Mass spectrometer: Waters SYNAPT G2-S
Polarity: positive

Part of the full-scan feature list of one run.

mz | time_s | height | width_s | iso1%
269.081 | 34 | 1.4e4 | 4 | -
663.453 | 34 | 8.2e3 | 4 | 40
287.091 | 34 | 4.3e3 | 5 | -
273.073 | 35 | 9.0e3 | 3 | -
232.135 | 35 | 4.4e3 | 3 | -
293.042 | 35 | 2.3e3 | 5 | -
209.154 | 35 | 2.1e3 | 6 | -
216.138 | 37 | 1.8e5 | 4 | 11
202.123 | 37 | 4.1e4 | 4 | -
257.081 | 37 | 7.9e3 | 7 | -
172.076 | 37 | 7.6e3 | 4 | -
214.123 | 37 | 6.4e3 | 3 | 21
186.091 | 37 | 4.8e3 | 4 | -
188.107 | 37 | 4.5e3 | 7 | -
139.039 | 37 | 3.6e3 | 4 | -
119.086 | 37 | 3.1e3 | 5 | -
167.107 | 37 | 2.1e3 | 3 | -
255.066 | 38 | 6.4e5 | 3 | 12
144.084 | 38 | 5.6e4 | 3 | 15
323.058 | 38 | 5.2e4 | 3 | 14
285.076 | 38 | 3.2e4 | 4 | 13
313.071 | 38 | 2.7e4 | 4 | 17
225.054 | 38 | 6.4e3 | 4 | -
335.022 | 38 | 6.0e3 | 3 | -
199.075 | 38 | 4.2e3 | 3 | -
227.070 | 38 | 3.4e3 | 4 | -
152.062 | 38 | 2.0e3 | 6 | -
234.149 | 39 | 1.2e5 | 4 | 12
243.102 | 39 | 2.9e4 | 4 | -
123.044 | 39 | 2.7e4 | 4 | 9
190.123 | 39 | 2.0e4 | 4 | -
133.065 | 39 | 9.1e3 | 4 | -
107.049 | 39 | 7.8e3 | 4 | 11
176.107 | 39 | 4.6e3 | 5 | -
175.148 | 39 | 4.2e3 | 5 | -
192.138 | 39 | 4.0e3 | 4 | -
148.076 | 39 | 3.1e3 | 4 | -
193.159 | 39 | 3.1e3 | 6 | -
121.101 | 39 | 3.0e3 | 5 | -
271.083 | 39 | 2.7e3 | 3 | -
105.070 | 39 | 2.3e3 | 4 | -
251.162 | 39 | 2.1e3 | 5 | -
230.118 | 40 | 6.9e3 | 4 | -
176.071 | 40 | 4.5e3 | 4 | -
112.076 | 40 | 2.9e3 | 3 | -
165.055 | 40 | 2.1e3 | 4 | -
204.102 | 40 | 1.9e3 | 5 | -
164.071 | 41 | 1.2e4 | 4 | 14
174.092 | 41 | 9.3e3 | 4 | -
124.076 | 41 | 9.0e3 | 5 | -
173.108 | 41 | 5.5e3 | 3 | -
193.050 | 41 | 4.7e3 | 4 | -
211.145 | 41 | 3.2e3 | 3 | -
160.077 | 41 | 3.2e3 | 7 | -
227.118 | 41 | 2.8e3 | 6 | -
228.103 | 41 | 2.4e3 | 6 | -
353.032 | 41 | 2.0e3 | 5 | -
118.065 | 42 | 4.9e3 | 8 | 13
187.123 | 42 | 4.5e3 | 4 | -
156.102 | 42 | 4.2e3 | 3 | -
246.113 | 42 | 2.8e3 | 6 | -
250.144 | 42 | 2.6e3 | 5 | -
133.052 | 42 | 2.6e3 | 4 | -
134.060 | 43 | 3.0e5 | 3 | -
106.065 | 43 | 2.0e4 | 3 | -
351.017 | 43 | 1.2e4 | 5 | 16
177.102 | 43 | 9.8e3 | 4 | -
110.060 | 43 | 7.4e3 | 4 | -
116.050 | 43 | 3.8e3 | 3 | -
162.055 | 44 | 4.8e4 | 4 | 9
337.038 | 44 | 6.6e3 | 3 | -
140.071 | 44 | 4.3e3 | 4 | -
329.066 | 44 | 2.6e3 | 8 | -
165.103 | 44 | 2.6e3 | 9 | -
144.046 | 44 | 2.5e3 | 4 | -
165.139 | 44 | 2.4e3 | 5 | -
284.331 | 44 | 2.4e3 | 6 | -
150.056 | 44 | 2.4e3 | 7 | -
409.022 | 44 | 2.1e3 | 5 | -
285.076 | 45 | 2.7e4 | 4 | 13
301.070 | 45 | 8.4e3 | 4 | -
190.087 | 45 | 7.1e3 | 7 | -
209.128 | 45 | 7.0e3 | 4 | -
203.118 | 45 | 5.7e3 | 3 | -
234.124 | 45 | 5.0e3 | 5 | -
127.087 | 45 | 4.9e3 | 4 | -
172.076 | 45 | 4.5e3 | 4 | -
180.102 | 45 | 4.3e3 | 5 | -
152.071 | 45 | 4.2e3 | 4 | -
183.149 | 45 | 3.1e3 | 3 | -
196.097 | 45 | 2.2e3 | 7 | -
215.073 | 45 | 2.2e3 | 4 | -
195.113 | 45 | 2.1e3 | 7 | -
122.060 | 46 | 6.2e4 | 4 | -
335.022 | 46 | 5.4e4 | 4 | -
202.017 | 46 | 4.5e4 | 4 | -
166.087 | 46 | 1.0e4 | 4 | -
144.102 | 46 | 7.7e3 | 3 | -
153.090 | 46 | 4.6e3 | 4 | -
149.060 | 46 | 3.7e3 | 5 | -
